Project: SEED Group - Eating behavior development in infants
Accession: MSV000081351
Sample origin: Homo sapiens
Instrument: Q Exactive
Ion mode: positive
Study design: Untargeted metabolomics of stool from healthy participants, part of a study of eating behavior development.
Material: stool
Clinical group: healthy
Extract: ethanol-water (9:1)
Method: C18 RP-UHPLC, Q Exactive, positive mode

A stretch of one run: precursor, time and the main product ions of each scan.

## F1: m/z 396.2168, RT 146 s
<msms>
<Peak moz="121.007" abundance="13"/>
<Peak moz="123.023" abundance="20"/>
<Peak moz="131.028" abundance="5"/>
<Peak moz="137.039" abundance="8"/>
<Peak moz="147.023" abundance="11"/>
<Peak moz="149.039" abundance="21"/>
<Peak moz="167.049" abundance="3"/>
<Peak moz="175.054" abundance="2"/>
<Peak moz="193.065" abundance="90"/>
<Peak moz="194.068" abundance="12"/>
<Peak moz="205.091" abundance="10"/>
<Peak moz="219.081" abundance="21"/>
<Peak moz="220.084" abundance="3"/>
<Peak moz="263.106" abundance="11"/>
<Peak moz="264.110" abundance="3"/>
<Peak moz="307.132" abundance="10"/>
<Peak moz="308.135" abundance="3"/>
<Peak moz="396.219" abundance="100"/>
</msms>

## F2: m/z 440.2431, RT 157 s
<msms>
<Peak moz="97.008" abundance="2"/>
<Peak moz="121.008" abundance="16"/>
<Peak moz="123.023" abundance="24"/>
<Peak moz="131.028" abundance="6"/>
<Peak moz="137.039" abundance="12"/>
<Peak moz="139.018" abundance="2"/>
<Peak moz="147.023" abundance="14"/>
<Peak moz="149.039" abundance="26"/>
<Peak moz="167.049" abundance="3"/>
<Peak moz="175.054" abundance="3"/>
<Peak moz="193.065" abundance="100"/>
<Peak moz="194.068" abundance="13"/>
<Peak moz="219.081" abundance="10"/>
<Peak moz="227.104" abundance="19"/>
<Peak moz="234.093" abundance="3"/>
<Peak moz="263.107" abundance="23"/>
<Peak moz="264.110" abundance="5"/>
<Peak moz="307.132" abundance="9"/>
<Peak moz="308.135" abundance="2"/>
<Peak moz="351.158" abundance="2"/>
<Peak moz="440.245" abundance="92"/>
</msms>

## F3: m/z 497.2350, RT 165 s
<msms>
<Peak moz="123.023" abundance="1"/>
<Peak moz="149.038" abundance="1"/>
<Peak moz="163.028" abundance="1"/>
<Peak moz="189.044" abundance="1"/>
<Peak moz="193.065" abundance="2"/>
<Peak moz="207.054" abundance="1"/>
<Peak moz="219.081" abundance="1"/>
<Peak moz="233.070" abundance="3"/>
<Peak moz="249.117" abundance="1"/>
<Peak moz="251.080" abundance="1"/>
<Peak moz="277.095" abundance="2"/>
<Peak moz="303.111" abundance="1"/>
<Peak moz="321.117" abundance="1"/>
<Peak moz="438.239" abundance="2"/>
<Peak moz="439.240" abundance="1"/>
<Peak moz="453.197" abundance="1"/>
<Peak moz="485.305" abundance="1"/>
<Peak moz="497.236" abundance="100"/>
</msms>

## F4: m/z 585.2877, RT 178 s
<msms>
<Peak moz="163.028" abundance="1"/>
<Peak moz="207.055" abundance="2"/>
<Peak moz="233.071" abundance="2"/>
<Peak moz="251.080" abundance="1"/>
<Peak moz="277.096" abundance="1"/>
<Peak moz="293.143" abundance="1"/>
<Peak moz="321.123" abundance="1"/>
<Peak moz="485.301" abundance="1"/>
<Peak moz="526.290" abundance="2"/>
<Peak moz="585.289" abundance="100"/>
</msms>

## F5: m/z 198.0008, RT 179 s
<msms>
<Peak moz="56.965" abundance="3"/>
<Peak moz="84.960" abundance="2"/>
<Peak moz="106.992" abundance="5"/>
<Peak moz="125.003" abundance="13"/>
<Peak moz="156.974" abundance="7"/>
<Peak moz="158.003" abundance="6"/>
<Peak moz="174.985" abundance="100"/>
<Peak moz="175.984" abundance="2"/>
<Peak moz="176.013" abundance="3"/>
<Peak moz="179.990" abundance="4"/>
<Peak moz="198.001" abundance="36"/>
</msms>

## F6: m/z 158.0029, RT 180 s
<msms>
<Peak moz="78.997" abundance="8"/>
<Peak moz="97.008" abundance="40"/>
<Peak moz="106.992" abundance="45"/>
<Peak moz="125.003" abundance="100"/>
<Peak moz="158.003" abundance="2"/>
</msms>

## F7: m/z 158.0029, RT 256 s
<msms>
<Peak moz="78.997" abundance="8"/>
<Peak moz="97.008" abundance="42"/>
<Peak moz="106.992" abundance="43"/>
<Peak moz="125.002" abundance="100"/>
</msms>

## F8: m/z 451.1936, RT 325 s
<msms>
<Peak moz="171.138" abundance="3"/>
<Peak moz="351.128" abundance="4"/>
<Peak moz="369.140" abundance="3"/>
<Peak moz="387.151" abundance="27"/>
<Peak moz="388.155" abundance="2"/>
<Peak moz="405.162" abundance="100"/>
<Peak moz="406.165" abundance="7"/>
<Peak moz="410.167" abundance="5"/>
<Peak moz="423.173" abundance="13"/>
<Peak moz="428.179" abundance="15"/>
<Peak moz="446.190" abundance="5"/>
</msms>

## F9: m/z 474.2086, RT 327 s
<msms>
<Peak moz="173.132" abundance="2"/>
<Peak moz="351.127" abundance="4"/>
<Peak moz="369.139" abundance="2"/>
<Peak moz="387.151" abundance="23"/>
<Peak moz="405.162" abundance="100"/>
<Peak moz="406.165" abundance="8"/>
<Peak moz="410.167" abundance="5"/>
<Peak moz="423.172" abundance="10"/>
<Peak moz="427.215" abundance="3"/>
<Peak moz="428.176" abundance="16"/>
<Peak moz="445.226" abundance="5"/>
<Peak moz="446.232" abundance="3"/>
</msms>

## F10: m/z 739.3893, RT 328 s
<msms>
<Peak moz="89.060" abundance="3"/>
<Peak moz="409.205" abundance="7"/>
<Peak moz="411.250" abundance="2"/>
<Peak moz="427.216" abundance="46"/>
<Peak moz="428.218" abundance="5"/>
<Peak moz="436.223" abundance="2"/>
<Peak moz="445.226" abundance="100"/>
<Peak moz="446.230" abundance="12"/>
<Peak moz="463.236" abundance="3"/>
<Peak moz="583.305" abundance="12"/>
<Peak moz="583.805" abundance="8"/>
<Peak moz="739.392" abundance="4"/>
</msms>

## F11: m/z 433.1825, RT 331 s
<msms>
<Peak moz="107.086" abundance="3"/>
<Peak moz="119.085" abundance="24"/>
<Peak moz="120.089" abundance="3"/>
<Peak moz="135.080" abundance="8"/>
<Peak moz="351.128" abundance="9"/>
<Peak moz="369.140" abundance="9"/>
<Peak moz="378.146" abundance="18"/>
<Peak moz="387.151" abundance="77"/>
<Peak moz="387.653" abundance="11"/>
<Peak moz="388.154" abundance="7"/>
<Peak moz="396.156" abundance="2"/>
<Peak moz="405.162" abundance="100"/>
<Peak moz="406.165" abundance="10"/>
<Peak moz="423.172" abundance="9"/>
<Peak moz="428.178" abundance="3"/>
</msms>

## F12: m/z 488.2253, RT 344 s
<msms>
<Peak moz="365.144" abundance="6"/>
<Peak moz="383.156" abundance="6"/>
<Peak moz="401.167" abundance="43"/>
<Peak moz="402.170" abundance="3"/>
<Peak moz="419.178" abundance="100"/>
<Peak moz="420.181" abundance="9"/>
<Peak moz="424.183" abundance="5"/>
<Peak moz="437.188" abundance="9"/>
<Peak moz="442.193" abundance="12"/>
</msms>

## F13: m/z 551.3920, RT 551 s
<msms>
<Peak moz="83.027" abundance="2"/>
<Peak moz="328.672" abundance="2"/>
<Peak moz="339.326" abundance="100"/>
<Peak moz="340.329" abundance="43"/>
<Peak moz="551.385" abundance="19"/>
</msms>
